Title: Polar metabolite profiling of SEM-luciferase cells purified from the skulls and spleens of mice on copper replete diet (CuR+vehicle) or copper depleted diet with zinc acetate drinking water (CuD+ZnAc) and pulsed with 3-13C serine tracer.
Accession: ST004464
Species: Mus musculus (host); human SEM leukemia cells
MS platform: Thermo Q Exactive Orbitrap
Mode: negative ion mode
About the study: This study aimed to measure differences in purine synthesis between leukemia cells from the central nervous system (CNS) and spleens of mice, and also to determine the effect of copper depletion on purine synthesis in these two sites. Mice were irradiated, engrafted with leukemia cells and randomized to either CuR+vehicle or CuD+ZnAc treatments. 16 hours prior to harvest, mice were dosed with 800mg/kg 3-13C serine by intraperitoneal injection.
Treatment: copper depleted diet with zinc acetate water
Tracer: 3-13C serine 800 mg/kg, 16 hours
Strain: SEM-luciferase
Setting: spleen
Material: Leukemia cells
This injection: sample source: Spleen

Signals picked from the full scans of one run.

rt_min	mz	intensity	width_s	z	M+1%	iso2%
14.76	192.912	1.4e5	59	-	-	-
14.76	356.027	1.0e5	21	-	-	-
14.76	231.973	8.6e4	38	-	-	-
14.78	175.033	1.3e5	12	-	-	-
14.80	200.009	7.7e4	27	-	-	-
14.82	210.041	8.9e4	17	-	-	-
14.86	97.041	9.6e4	60	-	-	-
14.90	373.043	2.1e5	15	-	-	-
14.90	164.989	7.4e4	28	-	-	-
14.92	258.922	1.9e5	189	-	-	-
14.92	142.015	7.7e4	67	-	-	-
14.94	125.900	2.0e5	21	-	-	-
14.96	233.031	7.6e4	27	-	-	-
14.98	112.988	5.3e5	12	-	-	-
14.98	290.946	9.1e4	54	-	-	-
14.98	255.986	8.2e4	11	-	-	-
15.00	197.980	1.9e5	13	-	-	-
15.00	197.997	1.8e5	35	-	-	-
15.00	158.010	7.5e4	11	-	-	-
15.02	99.009	1.2e6	44	-	-	-
15.02	416.948	9.1e4	16	-	-	-
15.04	254.982	9.3e5	15	-	-	-
15.04	199.062	8.5e4	41	-	-	-
15.06	138.020	1.1e6	40	-	-	-
15.06	197.959	1.0e5	40	-	-	-
15.06	215.057	8.3e4	36	-	-	-
15.08	215.986	1.0e5	36	-	-	-
15.10	367.008	8.0e4	87	-	-	-
15.12	117.020	1.1e6	7	-	-	-
15.12	325.912	9.1e4	27	-	-	-
15.12	281.152	8.0e4	82	-	-	-
15.14	313.879	2.4e5	22	-	-	-
15.14	125.900	1.8e5	19	-	-	-
15.14	197.978	1.6e5	44	-	-	-
15.14	369.005	1.4e5	16	-	-	-
15.14	153.991	1.1e5	13	-	-	-
15.14	200.009	8.5e4	13	-	-	-
15.18	96.970	1.6e6	92	-	-	-
15.18	89.025	1.2e6	108	-	-	-
15.18	311.881	3.1e5	19	-	-	-
15.18	428.951	1.6e5	7	-	-	-
15.18	186.041	9.9e4	69	-	-	-
15.18	165.067	8.6e4	19	-	-	-
15.18	155.035	8.4e4	107	-	-	-
15.20	123.999	1.8e6	19	-	-	-
15.20	426.956	1.7e6	25	-	-	-
15.20	112.988	5.0e5	15	-	-	-
15.20	100.012	7.5e4	12	-	-	-
15.21	219.176	8.0e4	11	-	-	-
15.23	126.056	8.1e4	20	-	-	-
15.25	216.982	1.4e5	24	-	-	-
15.25	167.994	1.2e5	29	-	-	-
15.27	378.989	5.7e5	21	1	20	-
15.27	197.978	1.7e5	74	-	-	-
15.27	94.983	9.0e4	8	-	-	-
15.27	205.036	8.8e4	20	-	-	-
15.29	155.000	7.6e5	13	-	-	-
15.29	102.742	1.3e5	21	-	-	-
15.29	298.915	9.6e4	197	-	-	-
15.29	479.068	9.2e4	6	-	-	-
15.29	229.995	8.8e4	77	-	-	-
15.29	199.098	8.3e4	49	-	-	-
15.31	167.976	4.0e5	21	1	14	-
15.31	432.943	3.5e5	21	1	20	-
15.31	292.983	1.3e5	19	-	-	-
15.31	74.994	8.7e4	74	-	-	-
15.31	411.185	8.6e4	16	-	-	-
15.33	366.971	5.8e5	27	1	21	10
15.33	183.971	2.1e5	22	-	-	-
15.33	454.925	1.4e5	19	-	-	-
15.33	319.970	1.1e5	25	-	-	-
15.33	414.952	9.8e4	24	-	-	-
15.33	105.976	9.8e4	22	-	-	-
15.33	136.004	7.8e4	13	-	-	-
15.33	206.047	7.5e4	15	-	-	-
15.33	322.005	7.3e4	86	-	-	-
15.35	322.981	5.7e5	24	1	15	-
15.35	168.984	4.4e5	24	-	-	-
15.35	427.960	3.2e5	19	-	-	-
15.35	212.974	3.1e5	24	-	-	-
15.35	204.977	1.6e5	18	-	-	-
15.35	211.967	1.1e5	20	-	-	-
15.35	210.041	8.2e4	29	-	-	-
15.37	123.999	1.9e6	9	-	-	-
15.37	510.887	3.0e5	20	-	-	-
15.37	209.010	9.2e4	66	-	-	-
15.39	112.988	4.8e5	5	-	-	-
15.41	410.984	3.0e5	25	-	-	-
15.41	169.051	7.9e4	13	-	-	-
15.43	269.249	7.4e4	82	-	-	-
15.45	275.980	1.0e5	26	-	-	-
15.45	170.996	9.6e4	86	-	-	-
15.45	225.041	8.3e4	53	-	-	-
15.45	98.956	7.4e4	80	-	-	-
15.47	444.949	4.6e5	24	-	-	-
15.47	74.007	8.0e4	26	-	-	-
15.49	336.021	7.3e4	18	-	-	-
15.51	268.047	1.4e5	22	-	-	-
15.53	245.954	3.0e5	20	-	-	-
15.53	229.000	1.8e5	19	-	-	-
